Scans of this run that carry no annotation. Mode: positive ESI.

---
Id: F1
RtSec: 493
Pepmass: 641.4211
masses: [99.087,115.080,117.059,117.096,131.076,175.138,233.177,313.202,331.210,389.215,389.251,447.267,505.301,542.255,563.338,581.720,582.385,605.406,612.415,612.922,621.387,641.419]
heights: [0.01,0.01,0.02,0.04,0.01,0.04,0.02,0.01,0.01,0.03,0.02,0.02,0.02,0.01,0.02,0.02,0.01,0.01,0.04,0.04,0.02,1.00]

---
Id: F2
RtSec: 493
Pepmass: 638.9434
masses: [117.059,117.095,118.099,157.123,175.137,176.141,233.180,331.175,389.218,389.252,447.260,447.297,505.297,563.345,581.384,581.720,612.424,612.933,621.382,622.385,635.398,635.731]
heights: [0.55,1.00,0.20,0.29,0.78,0.24,0.28,0.25,0.56,0.36,0.60,0.22,0.33,0.47,0.30,0.21,0.50,0.38,0.45,0.23,0.50,0.35]

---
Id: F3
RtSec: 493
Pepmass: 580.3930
masses: [81.038,89.063,115.080,117.096,133.092,175.137,233.178,313.203,331.210,339.190,389.218,389.256,403.231,429.286,447.292,481.271,484.293,505.340,539.306,577.357]
heights: [0.25,0.16,0.21,1.00,0.25,0.63,0.40,0.34,0.32,0.22,0.14,0.83,0.19,0.31,0.48,0.23,0.16,0.39,0.20,0.17]

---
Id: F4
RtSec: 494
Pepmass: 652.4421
masses: [87.049,89.064,117.095,161.084,175.137,233.181,313.197,375.204,491.279,549.331,593.399,596.070,596.388,607.373,612.912,619.398,648.911,649.410,649.929,650.077,650.415,650.765]
heights: [0.25,0.21,1.00,0.18,0.31,0.24,0.18,0.18,0.22,0.44,0.18,0.18,0.27,0.22,0.23,0.21,0.51,0.85,0.29,0.50,0.80,0.25]

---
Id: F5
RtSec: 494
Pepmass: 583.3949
masses: [87.049,115.079,117.097,133.091,157.108,157.129,175.136,313.203,331.211,371.243,389.253,390.261,447.294,484.787,505.337,522.680,539.303,563.371,580.361,580.680,581.703,583.394]
heights: [0.04,0.06,0.11,0.04,0.03,0.03,0.03,0.05,0.07,0.04,0.09,0.03,0.10,0.03,0.08,0.03,0.05,0.04,0.06,0.03,0.03,1.00]

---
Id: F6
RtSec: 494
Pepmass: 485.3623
masses: [483.383,485.362]
heights: [0.18,1.00]

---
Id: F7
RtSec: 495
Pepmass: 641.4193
masses: [99.086,117.059,117.095,133.092,157.128,175.138,233.177,313.201,331.176,331.209,389.220,389.253,447.257,447.296,448.264,505.298,563.339,612.420,612.919,613.418,621.384,641.420]
heights: [0.01,0.02,0.04,0.01,0.01,0.03,0.02,0.01,0.01,0.01,0.02,0.03,0.02,0.02,0.01,0.02,0.01,0.03,0.04,0.02,0.02,1.00]

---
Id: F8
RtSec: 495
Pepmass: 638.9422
masses: [81.036,115.079,117.060,117.095,157.126,175.137,233.178,313.200,331.172,331.211,389.218,447.262,447.292,505.294,581.246,612.420,612.920,613.411,621.387,635.430,635.731,636.064]
heights: [0.27,0.27,0.52,0.69,0.38,0.72,0.30,0.32,0.30,0.32,0.74,0.40,0.61,0.42,0.37,1.00,0.59,0.34,0.35,0.88,0.39,0.32]

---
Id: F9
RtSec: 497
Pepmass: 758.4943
masses: [87.049,103.044,115.078,117.095,157.108,157.124,158.079,175.136,186.128,233.179,313.199,331.212,389.251,391.204,447.293,449.236,507.279,565.322,623.362,681.404,739.454,758.493]
heights: [0.02,0.02,0.02,0.07,0.03,0.03,0.02,0.06,0.02,0.03,0.03,0.02,0.03,0.02,0.02,0.02,0.02,0.02,0.03,0.03,0.04,1.00]

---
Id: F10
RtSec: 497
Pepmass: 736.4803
masses: [99.085,103.045,115.078,117.096,157.125,175.137,186.128,233.179,313.201,331.216,347.171,389.252,405.210,447.294,463.253,505.337,521.298,579.339,637.388,695.421,707.479,736.480]
heights: [0.02,0.02,0.01,0.05,0.03,0.05,0.03,0.03,0.02,0.01,0.01,0.02,0.02,0.02,0.02,0.02,0.02,0.02,0.02,0.02,0.01,1.00]

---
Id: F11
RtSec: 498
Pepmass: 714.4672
masses: [99.086,103.043,115.081,117.096,157.107,157.127,175.137,186.129,233.177,313.199,331.211,361.189,389.254,419.224,447.296,477.269,505.338,535.310,593.354,651.393,709.442,714.466]
heights: [0.02,0.02,0.01,0.05,0.02,0.02,0.04,0.02,0.03,0.02,0.02,0.02,0.02,0.02,0.02,0.02,0.01,0.02,0.02,0.02,0.03,1.00]

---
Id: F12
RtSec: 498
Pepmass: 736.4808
masses: [87.051,99.086,103.043,115.080,117.096,157.109,175.137,186.128,233.179,313.199,331.206,371.246,389.255,405.209,447.291,463.255,505.339,521.293,579.337,637.374,695.419,736.480]
heights: [0.02,0.02,0.02,0.01,0.06,0.03,0.06,0.03,0.02,0.01,0.02,0.01,0.03,0.02,0.02,0.02,0.01,0.02,0.02,0.02,0.02,1.00]

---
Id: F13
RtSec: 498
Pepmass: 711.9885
masses: [87.047,99.086,103.045,108.090,117.096,157.125,175.138,186.128,233.178,313.201,331.209,361.183,389.252,419.225,447.295,477.272,535.315,593.355,651.395,685.467,708.471,709.438]
heights: [0.22,0.20,0.37,0.20,1.00,0.48,0.85,0.28,0.44,0.28,0.21,0.26,0.33,0.25,0.29,0.28,0.39,0.24,0.23,0.22,0.32,0.49]

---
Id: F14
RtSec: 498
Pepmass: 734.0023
masses: [87.049,99.085,103.045,108.091,117.096,157.107,157.124,175.136,186.128,233.177,255.162,313.199,389.256,405.210,447.298,463.256,521.302,579.339,637.382,695.425,730.485,730.984]
heights: [0.20,0.25,0.27,0.17,1.00,0.22,0.18,0.40,0.24,0.35,0.17,0.23,0.36,0.34,0.28,0.29,0.19,0.21,0.22,0.26,0.63,0.20]

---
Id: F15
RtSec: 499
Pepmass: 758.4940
masses: [87.050,99.085,103.045,115.080,117.096,157.106,157.123,158.078,175.139,186.129,233.180,313.199,331.216,389.253,391.194,447.288,505.339,623.366,681.404,739.448,740.443,758.493]
heights: [0.02,0.02,0.02,0.03,0.09,0.03,0.02,0.03,0.07,0.03,0.04,0.02,0.03,0.03,0.03,0.02,0.02,0.03,0.02,0.03,0.02,1.00]

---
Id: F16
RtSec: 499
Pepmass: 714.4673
masses: [99.086,103.043,115.081,117.096,147.069,157.107,175.137,186.129,233.176,313.202,331.211,361.185,389.251,419.230,447.292,477.266,505.340,535.308,593.354,651.392,709.437,714.467]
heights: [0.02,0.02,0.01,0.05,0.02,0.02,0.04,0.02,0.02,0.01,0.01,0.01,0.02,0.02,0.02,0.02,0.02,0.02,0.02,0.03,0.03,1.00]

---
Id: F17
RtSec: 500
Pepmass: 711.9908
masses: [103.044,115.080,117.096,157.110,175.137,186.129,205.110,233.179,313.198,331.214,389.251,419.223,447.293,477.267,535.307,593.352,651.392,708.464,708.784,708.979,709.130,709.451]
heights: [0.46,0.28,1.00,0.22,0.82,0.22,0.33,0.42,0.27,0.23,0.32,0.23,0.27,0.30,0.39,0.32,0.43,0.31,0.22,0.31,0.27,0.50]

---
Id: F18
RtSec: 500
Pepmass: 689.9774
masses: [99.086,103.044,108.091,115.079,117.096,157.109,157.123,161.084,175.137,186.129,233.177,313.201,375.201,389.253,433.243,491.287,505.338,549.331,607.368,663.453,665.410,686.438]
heights: [0.22,0.37,0.21,0.24,1.00,0.22,0.21,0.22,0.75,0.44,0.42,0.20,0.25,0.34,0.33,0.27,0.26,0.38,0.34,0.25,0.59,0.24]

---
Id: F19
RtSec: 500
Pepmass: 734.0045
masses: [103.045,115.079,117.095,157.112,163.100,175.137,186.130,233.178,291.219,313.202,371.235,389.252,405.216,447.298,463.253,521.295,579.336,695.413,729.989,730.495,730.996,731.490]
heights: [0.11,0.14,0.46,0.10,0.09,0.46,0.17,0.12,0.09,0.12,0.10,0.12,0.13,0.14,0.11,0.12,0.11,0.11,0.26,1.00,0.55,0.19]

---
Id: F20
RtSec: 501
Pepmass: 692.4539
masses: [81.036,103.044,115.079,117.095,157.107,161.086,175.136,186.131,233.178,313.202,375.200,389.257,433.238,447.298,491.286,505.337,549.330,607.368,663.455,665.409,689.445,692.454]
heights: [0.02,0.02,0.02,0.07,0.02,0.02,0.03,0.02,0.03,0.02,0.01,0.03,0.03,0.02,0.02,0.01,0.02,0.02,0.02,0.03,0.01,1.00]

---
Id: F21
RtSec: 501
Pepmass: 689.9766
masses: [99.085,103.043,115.079,117.095,157.126,161.086,175.137,186.130,233.178,313.204,331.209,375.197,389.252,433.242,491.285,505.345,549.326,607.364,608.369,663.942,665.413,686.467]
heights: [0.32,0.47,0.31,0.92,0.42,0.34,1.00,0.25,0.37,0.21,0.20,0.39,0.25,0.31,0.26,0.21,0.30,0.24,0.21,0.20,0.23,0.65]

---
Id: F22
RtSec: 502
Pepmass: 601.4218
masses: [117.095,133.091,157.106,157.124,175.137,177.116,233.178,313.203,331.212,389.256,390.261,433.245,447.296,448.298,455.267,481.258,505.337,553.296,563.378,564.383,597.348,599.691]
heights: [1.00,0.50,0.22,0.20,0.45,0.20,0.35,0.47,0.49,0.70,0.23,0.26,0.69,0.20,0.21,0.20,0.54,0.22,0.40,0.19,0.29,0.25]

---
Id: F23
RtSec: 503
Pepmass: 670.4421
masses: [117.061,117.096,131.075,133.095,157.108,157.129,175.136,186.129,233.179,291.215,313.203,389.217,389.254,447.254,447.296,505.298,563.343,564.351,621.381,641.444,641.938,670.440]
heights: [0.02,0.07,0.01,0.01,0.02,0.02,0.03,0.01,0.02,0.01,0.02,0.02,0.02,0.02,0.03,0.03,0.02,0.01,0.02,0.02,0.02,1.00]

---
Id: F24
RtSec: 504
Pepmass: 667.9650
masses: [87.050,99.084,117.058,117.095,157.125,175.136,186.128,233.178,313.202,331.210,389.218,447.262,505.298,563.348,621.379,641.439,641.940,664.453,664.770,665.100,665.435,665.770]
heights: [0.25,0.32,0.41,1.00,0.39,0.65,0.72,0.46,0.30,0.28,0.37,0.33,0.58,0.49,0.40,0.47,0.32,0.43,0.64,0.99,0.91,0.30]

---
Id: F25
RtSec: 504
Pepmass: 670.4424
masses: [99.087,117.060,117.096,157.109,157.126,175.136,186.129,233.177,331.171,331.213,371.243,389.217,389.256,447.260,447.290,505.302,506.307,563.346,621.401,641.436,641.939,670.440]
heights: [0.01,0.03,0.04,0.01,0.01,0.03,0.01,0.01,0.01,0.02,0.02,0.02,0.02,0.03,0.02,0.02,0.01,0.03,0.02,0.04,0.02,1.00]

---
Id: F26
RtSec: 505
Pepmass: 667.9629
masses: [99.086,115.080,117.096,157.126,175.137,233.178,389.219,389.248,447.256,447.296,505.294,563.345,621.382,621.417,641.438,641.933,664.451,664.764,665.097,665.436,665.771,666.101]
heights: [0.13,0.12,0.45,0.16,0.37,0.13,0.24,0.20,0.18,0.14,0.14,0.25,0.27,0.18,0.34,0.23,0.14,0.67,1.00,0.66,0.23,0.15]

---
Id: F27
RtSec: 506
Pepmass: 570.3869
masses: [87.049,115.082,117.095,131.075,133.090,175.134,177.119,313.201,331.214,371.243,389.248,393.208,429.281,447.293,451.256,469.285,505.330,509.289,563.383,567.339,567.697,568.364]
heights: [0.45,0.30,1.00,0.30,0.51,0.47,0.36,0.64,0.58,0.32,0.93,0.61,0.32,0.59,0.42,0.38,0.65,0.50,0.50,0.80,0.29,0.42]

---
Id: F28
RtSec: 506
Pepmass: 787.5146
masses: [99.087,103.044,115.080,117.095,157.107,157.125,175.136,186.128,233.178,313.201,333.155,389.253,391.193,447.293,449.236,505.338,565.321,623.364,681.407,739.449,740.453,787.514]
heights: [0.02,0.02,0.03,0.06,0.03,0.03,0.05,0.04,0.02,0.02,0.02,0.04,0.02,0.04,0.02,0.02,0.02,0.03,0.02,0.03,0.02,1.00]

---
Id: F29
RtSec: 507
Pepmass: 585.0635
masses: [99.085,115.079,117.096,133.091,144.084,157.106,175.137,313.198,371.246,389.248,404.236,437.242,447.297,462.290,495.284,520.826,549.347,553.320,582.366,582.699,583.015,583.391]
heights: [0.41,0.89,0.89,0.65,0.52,0.77,0.75,0.41,0.68,1.00,0.44,0.49,0.69,0.42,0.57,0.41,0.63,0.62,0.65,0.51,0.48,0.95]

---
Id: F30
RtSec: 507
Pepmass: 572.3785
masses: [117.096,133.091,175.136,255.162,313.198,331.213,371.243,389.252,393.210,411.248,429.286,447.295,451.257,469.284,505.333,506.334,509.304,510.295,527.331,563.379,567.340,572.373]
heights: [0.07,0.09,0.11,0.06,0.06,0.05,0.08,0.17,0.08,0.05,0.05,0.13,0.04,0.05,0.08,0.04,0.04,0.04,0.04,0.10,0.05,1.00]

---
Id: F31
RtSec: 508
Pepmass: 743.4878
masses: [99.085,108.092,115.080,117.096,147.068,157.109,157.126,175.139,186.126,205.112,233.180,313.204,361.188,389.254,419.230,447.294,477.269,505.333,593.352,651.394,709.439,743.488]
heights: [0.04,0.02,0.02,0.05,0.02,0.02,0.04,0.05,0.02,0.02,0.03,0.02,0.03,0.03,0.02,0.03,0.03,0.03,0.02,0.04,0.03,1.00]

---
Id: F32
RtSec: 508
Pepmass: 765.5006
masses: [87.048,99.084,103.045,117.095,157.108,157.125,175.136,186.127,233.177,313.205,331.211,389.253,405.211,447.296,463.252,505.342,521.296,579.336,637.379,695.420,753.461,765.502]
heights: [0.02,0.02,0.02,0.06,0.02,0.02,0.06,0.04,0.04,0.02,0.02,0.04,0.02,0.03,0.03,0.03,0.02,0.02,0.03,0.04,0.04,1.00]

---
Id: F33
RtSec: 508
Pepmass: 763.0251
masses: [99.085,103.043,117.096,157.107,157.127,175.137,186.130,215.147,233.175,313.201,371.244,389.254,405.209,447.298,463.253,505.332,521.293,579.337,637.380,695.422,753.464,759.505]
heights: [0.32,0.20,1.00,0.33,0.41,0.96,0.19,0.20,0.41,0.22,0.31,0.42,0.20,0.33,0.32,0.23,0.37,0.30,0.21,0.36,0.36,0.39]

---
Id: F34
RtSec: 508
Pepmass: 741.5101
masses: [87.049,99.086,103.044,108.090,115.079,117.096,157.106,157.126,175.137,186.128,205.109,233.178,361.188,389.254,419.230,447.291,477.269,505.336,535.314,593.352,651.393,709.431]
heights: [0.27,0.31,0.27,0.23,0.24,1.00,0.26,0.33,0.83,0.24,0.23,0.30,0.30,0.46,0.22,0.44,0.37,0.31,0.24,0.25,0.34,0.25]

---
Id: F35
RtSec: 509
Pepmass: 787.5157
masses: [99.085,103.044,115.079,117.097,157.125,158.079,175.137,186.128,233.179,313.201,331.210,389.253,391.193,447.291,449.238,505.335,507.276,624.365,681.406,739.448,740.455,787.515]
heights: [0.03,0.03,0.03,0.09,0.03,0.02,0.07,0.05,0.04,0.02,0.03,0.04,0.02,0.03,0.02,0.03,0.03,0.02,0.04,0.04,0.02,1.00]

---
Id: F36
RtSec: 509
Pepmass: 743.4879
masses: [99.085,103.045,117.096,147.071,157.107,157.127,175.137,186.128,233.179,331.213,361.183,389.250,419.226,447.293,477.269,505.337,535.305,593.352,651.397,709.436,714.484,743.487]
heights: [0.02,0.02,0.07,0.02,0.02,0.02,0.05,0.03,0.02,0.02,0.02,0.03,0.02,0.03,0.02,0.02,0.02,0.04,0.03,0.03,0.02,1.00]

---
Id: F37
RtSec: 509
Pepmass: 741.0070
masses: [99.086,103.044,115.080,117.095,157.107,157.125,175.136,186.128,233.177,331.213,389.255,419.229,447.294,477.270,505.337,535.313,593.347,651.394,652.399,709.438,737.492,737.994]
heights: [0.19,0.20,0.23,0.79,0.28,0.38,1.00,0.32,0.35,0.22,0.22,0.24,0.32,0.34,0.24,0.24,0.27,0.29,0.18,0.24,0.39,0.19]

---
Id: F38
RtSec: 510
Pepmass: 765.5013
masses: [81.036,87.051,99.085,103.044,117.095,157.107,175.137,186.128,233.178,313.203,331.212,371.242,389.251,447.292,463.252,505.335,521.294,579.342,637.377,695.423,753.464,765.501]
heights: [0.02,0.02,0.03,0.03,0.09,0.03,0.07,0.03,0.04,0.02,0.02,0.02,0.04,0.03,0.02,0.03,0.02,0.03,0.03,0.04,0.03,1.00]

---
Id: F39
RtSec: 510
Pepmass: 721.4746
masses: [99.085,103.044,117.095,157.108,175.135,186.129,233.178,375.201,389.253,433.241,447.292,491.286,505.334,549.326,563.382,607.365,665.410,692.470,718.116,718.464,718.785,721.474]
heights: [0.02,0.03,0.04,0.03,0.05,0.03,0.03,0.02,0.03,0.04,0.03,0.03,0.02,0.02,0.02,0.03,0.03,0.02,0.01,0.02,0.02,1.00]

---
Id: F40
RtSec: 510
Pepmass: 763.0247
masses: [99.085,103.044,115.080,117.095,157.126,165.086,175.138,186.129,233.179,291.219,313.201,389.252,505.333,521.293,579.331,637.373,695.420,753.461,759.015,759.515,760.013,760.504]
heights: [0.24,0.14,0.23,0.50,0.20,0.16,0.23,0.25,0.30,0.14,0.14,0.19,0.12,0.16,0.13,0.17,0.20,0.14,0.27,1.00,0.48,0.14]

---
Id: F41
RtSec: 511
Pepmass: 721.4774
masses: [89.064,103.044,117.096,157.108,161.084,175.137,186.128,233.179,313.200,331.213,375.200,389.254,433.242,491.280,505.336,549.327,563.376,607.369,665.410,666.411,718.458,721.474]
heights: [0.01,0.04,0.06,0.03,0.01,0.04,0.02,0.02,0.02,0.02,0.02,0.02,0.02,0.02,0.01,0.02,0.01,0.02,0.03,0.02,0.01,1.00]

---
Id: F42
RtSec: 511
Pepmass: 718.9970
masses: [99.085,103.044,108.091,117.095,157.108,157.126,161.083,175.138,186.128,233.178,313.200,317.163,375.200,389.252,433.243,447.294,491.284,505.336,549.327,607.369,665.412,692.971]
heights: [0.23,0.31,0.27,1.00,0.36,0.30,0.24,0.52,0.30,0.32,0.20,0.30,0.27,0.22,0.27,0.30,0.35,0.24,0.30,0.30,0.28,0.22]

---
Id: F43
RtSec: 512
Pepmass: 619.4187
masses: [87.049,89.066,115.079,117.096,133.091,144.080,157.128,175.138,233.178,331.215,389.251,447.296,448.303,481.261,484.302,505.338,539.307,563.379,583.393,597.351,616.393,617.401]
heights: [0.22,0.19,0.32,1.00,0.36,0.19,0.20,0.41,0.25,0.26,0.37,0.57,0.18,0.36,0.25,0.31,0.21,0.25,0.21,0.30,0.26,0.30]

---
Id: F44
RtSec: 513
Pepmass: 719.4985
masses: [99.086,103.043,108.092,117.096,157.125,175.138,186.129,233.181,313.202,331.210,375.199,389.252,433.243,447.296,491.279,505.340,549.325,563.378,607.375,665.411,692.474,719.498]
heights: [0.31,0.46,0.29,1.00,0.42,0.69,0.41,0.46,0.29,0.23,0.37,0.29,0.36,0.38,0.43,0.27,0.37,0.29,0.28,0.46,0.26,0.28]

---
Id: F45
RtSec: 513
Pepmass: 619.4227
masses: [87.049,89.064,99.087,117.095,133.091,157.110,175.137,177.116,233.179,313.204,331.213,389.251,447.299,481.262,484.797,505.339,513.317,539.304,563.378,583.897,597.343,616.398]
heights: [0.47,0.25,0.26,1.00,0.61,0.25,0.58,0.27,0.24,0.34,0.24,0.90,0.74,0.42,0.22,0.52,0.24,0.32,0.27,0.24,0.21,0.28]

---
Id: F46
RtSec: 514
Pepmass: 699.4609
masses: [87.050,99.085,117.058,117.095,133.090,157.127,175.137,186.128,233.176,331.209,389.215,389.252,447.258,447.291,505.304,563.340,621.387,670.463,670.958,679.424,697.423,699.459]
heights: [0.02,0.03,0.03,0.06,0.03,0.03,0.05,0.03,0.02,0.02,0.02,0.02,0.03,0.02,0.02,0.03,0.03,0.03,0.02,0.03,0.03,1.00]

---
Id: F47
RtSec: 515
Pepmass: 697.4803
masses: [87.049,99.085,108.090,117.060,117.095,133.089,157.127,175.137,186.130,233.176,313.201,331.213,389.218,389.255,447.258,505.306,563.336,621.385,640.101,670.451,679.419,681.434]
heights: [0.24,0.20,0.27,0.41,1.00,0.32,0.48,0.75,0.24,0.54,0.22,0.26,0.52,0.31,0.51,0.43,0.39,0.42,0.19,0.38,0.25,0.20]

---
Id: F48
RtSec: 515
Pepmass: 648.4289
masses: [99.084,103.043,117.094,131.073,175.138,233.177,313.200,447.293,461.268,505.335,506.328,563.373,590.730,612.419,612.917,613.423,644.745,645.078,645.412,645.739,646.072,648.425]
heights: [0.13,0.05,0.11,0.05,0.07,0.06,0.07,0.07,0.05,0.06,0.05,0.07,0.05,0.39,0.17,0.21,0.09,0.28,0.40,0.16,0.08,1.00]

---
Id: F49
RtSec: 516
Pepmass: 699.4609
masses: [99.085,115.081,117.061,117.095,157.125,175.136,233.176,313.205,371.244,389.221,389.252,447.260,447.290,505.305,505.333,563.341,621.382,670.455,670.960,679.421,680.424,699.460]
heights: [0.02,0.02,0.02,0.07,0.02,0.03,0.02,0.02,0.01,0.02,0.03,0.03,0.04,0.02,0.02,0.02,0.03,0.02,0.02,0.02,0.02,1.00]

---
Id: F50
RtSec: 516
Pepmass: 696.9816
masses: [99.087,115.080,117.060,117.095,133.090,144.082,157.110,157.126,175.137,186.126,233.178,313.199,331.214,389.249,447.296,505.337,563.342,639.424,670.448,670.957,679.423,693.470]
heights: [0.27,0.26,0.22,1.00,0.28,0.28,0.39,0.38,0.59,0.44,0.33,0.26,0.21,0.41,0.39,0.30,0.23,0.26,0.35,0.24,0.24,0.44]

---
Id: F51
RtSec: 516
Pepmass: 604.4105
masses: [115.081,117.095,133.091,175.136,177.115,233.178,313.201,331.210,371.246,389.250,390.253,433.251,437.239,447.295,462.282,491.304,495.282,505.337,553.320,563.378,564.382,601.379]
heights: [0.26,1.00,0.23,0.44,0.24,0.29,0.42,0.27,0.25,0.60,0.25,0.24,0.34,0.72,0.23,0.34,0.24,0.46,0.25,0.45,0.24,0.34]

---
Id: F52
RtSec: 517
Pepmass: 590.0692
masses: [87.049,89.066,115.079,117.095,133.090,175.135,233.179,313.203,331.214,371.246,389.256,390.255,393.211,411.245,440.270,447.292,505.338,509.287,527.332,563.379,567.339,587.046]
heights: [0.32,0.24,0.23,0.97,0.37,0.58,0.22,0.37,0.41,0.28,1.00,0.25,0.54,0.28,0.27,0.46,0.52,0.21,0.22,0.23,0.40,0.34]

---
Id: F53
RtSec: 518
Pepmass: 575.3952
masses: [89.064,99.085,117.095,133.092,144.081,157.127,175.139,177.116,233.177,255.160,313.199,331.211,349.184,389.250,407.226,447.295,487.332,505.335,523.318,563.375,572.710,573.350]
heights: [0.23,0.38,0.81,0.44,0.35,0.25,0.40,0.28,0.39,0.29,0.50,0.62,0.67,0.89,0.32,1.00,0.30,0.70,0.35,0.51,0.30,0.32]

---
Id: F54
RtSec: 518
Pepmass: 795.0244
masses: [99.086,103.044,115.080,117.096,157.107,157.127,175.137,186.127,233.177,313.203,389.251,405.212,447.294,463.249,505.340,521.297,579.334,637.380,695.422,753.466,754.468,795.022]
heights: [0.02,0.03,0.03,0.09,0.04,0.04,0.08,0.05,0.06,0.02,0.03,0.02,0.05,0.03,0.03,0.03,0.04,0.04,0.03,0.04,0.03,1.00]

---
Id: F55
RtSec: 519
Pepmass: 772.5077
masses: [87.050,99.085,115.080,117.095,157.109,175.136,186.129,215.149,233.178,313.200,389.253,419.224,447.294,477.268,505.329,535.306,593.350,621.413,651.396,709.434,767.476,772.508]
heights: [0.02,0.02,0.03,0.07,0.02,0.08,0.03,0.02,0.03,0.02,0.04,0.03,0.04,0.03,0.03,0.03,0.02,0.02,0.04,0.03,0.04,1.00]

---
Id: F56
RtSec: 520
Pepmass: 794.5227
masses: [99.086,103.043,117.096,157.108,157.125,175.137,186.128,233.180,313.201,347.170,389.252,405.212,447.294,463.251,505.333,521.301,579.337,637.378,695.418,753.460,791.853,794.520]
heights: [0.02,0.03,0.07,0.05,0.04,0.06,0.04,0.04,0.02,0.03,0.04,0.03,0.04,0.03,0.03,0.02,0.02,0.03,0.04,0.04,0.02,1.00]

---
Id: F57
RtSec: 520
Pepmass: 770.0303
masses: [103.044,108.090,115.080,117.096,147.068,157.109,157.126,175.136,186.128,233.177,389.250,419.227,447.296,477.271,505.332,535.314,563.378,593.345,651.388,709.435,766.516,767.479]
heights: [0.37,0.27,0.37,1.00,0.23,0.26,0.27,0.76,0.25,0.52,0.42,0.28,0.39,0.30,0.38,0.25,0.24,0.22,0.33,0.32,0.34,0.52]

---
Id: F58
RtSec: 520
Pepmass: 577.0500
masses: [115.081,117.096,133.091,157.125,175.136,177.117,313.204,331.211,349.184,371.241,389.254,418.244,429.287,447.290,448.289,476.294,505.331,563.375,574.020,574.353,575.376,577.045]
heights: [0.05,0.18,0.06,0.04,0.08,0.04,0.06,0.09,0.08,0.06,0.15,0.04,0.05,0.18,0.05,0.06,0.11,0.10,0.06,0.08,0.05,1.00]

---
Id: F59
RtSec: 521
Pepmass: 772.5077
masses: [99.086,103.043,115.079,117.095,147.070,157.107,157.127,175.136,186.127,233.178,389.251,419.227,447.290,477.269,505.341,535.309,563.378,593.355,651.397,709.435,767.479,772.508]
heights: [0.02,0.02,0.03,0.08,0.02,0.04,0.03,0.06,0.04,0.04,0.04,0.03,0.04,0.02,0.04,0.02,0.02,0.02,0.03,0.03,0.04,1.00]

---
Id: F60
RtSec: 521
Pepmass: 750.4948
masses: [103.043,115.081,117.095,157.109,157.125,175.137,233.179,375.200,389.253,433.245,447.294,491.283,505.336,607.368,665.410,723.456,747.485,747.819,748.156,748.489,748.830,750.495]
heights: [0.03,0.03,0.08,0.03,0.03,0.05,0.02,0.03,0.03,0.03,0.04,0.03,0.03,0.04,0.03,0.03,0.10,0.11,0.08,0.04,0.02,1.00]

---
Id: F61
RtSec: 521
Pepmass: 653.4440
masses: [87.050,99.085,117.096,133.090,175.136,177.115,233.176,389.252,447.292,505.335,563.381,579.375,583.339,593.390,593.882,595.396,595.741,621.421,641.373,650.093,650.419,651.432]
heights: [0.29,0.34,1.00,0.43,0.49,0.37,0.61,0.40,0.40,0.34,0.39,0.28,0.34,0.48,0.29,0.32,0.37,0.33,0.38,0.28,0.69,0.35]

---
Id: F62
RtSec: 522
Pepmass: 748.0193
masses: [87.050,99.085,103.043,117.096,157.110,175.136,186.127,233.180,375.205,389.249,433.243,447.290,491.281,563.376,607.370,665.408,723.452,744.495,744.851,745.184,745.518,745.854]
heights: [0.27,0.34,0.28,1.00,0.37,0.74,0.27,0.40,0.32,0.37,0.29,0.43,0.37,0.25,0.34,0.24,0.32,0.28,0.56,0.83,0.53,0.29]

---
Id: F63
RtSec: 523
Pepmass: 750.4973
masses: [99.085,103.044,115.080,117.095,157.107,175.136,186.129,233.179,389.254,433.241,447.295,491.294,505.336,563.379,607.370,665.417,747.487,747.822,748.158,748.493,748.815,750.497]
heights: [0.03,0.03,0.02,0.07,0.03,0.06,0.03,0.03,0.03,0.03,0.04,0.02,0.02,0.02,0.04,0.03,0.12,0.11,0.09,0.06,0.02,1.00]

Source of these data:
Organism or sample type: Mus musculus
Acquired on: impact
Time: day 14 post-infection
Method: LC-MS C18 positive ESI, maXis Impact
Latitude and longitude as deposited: 32.84 N, 117.26 W
Infection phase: post
Material: feces
Health: healthy
Treatment: uninfected control
Extract: 50% methanol
Tags: Chagas, fecal, Trypanosoma cruzi
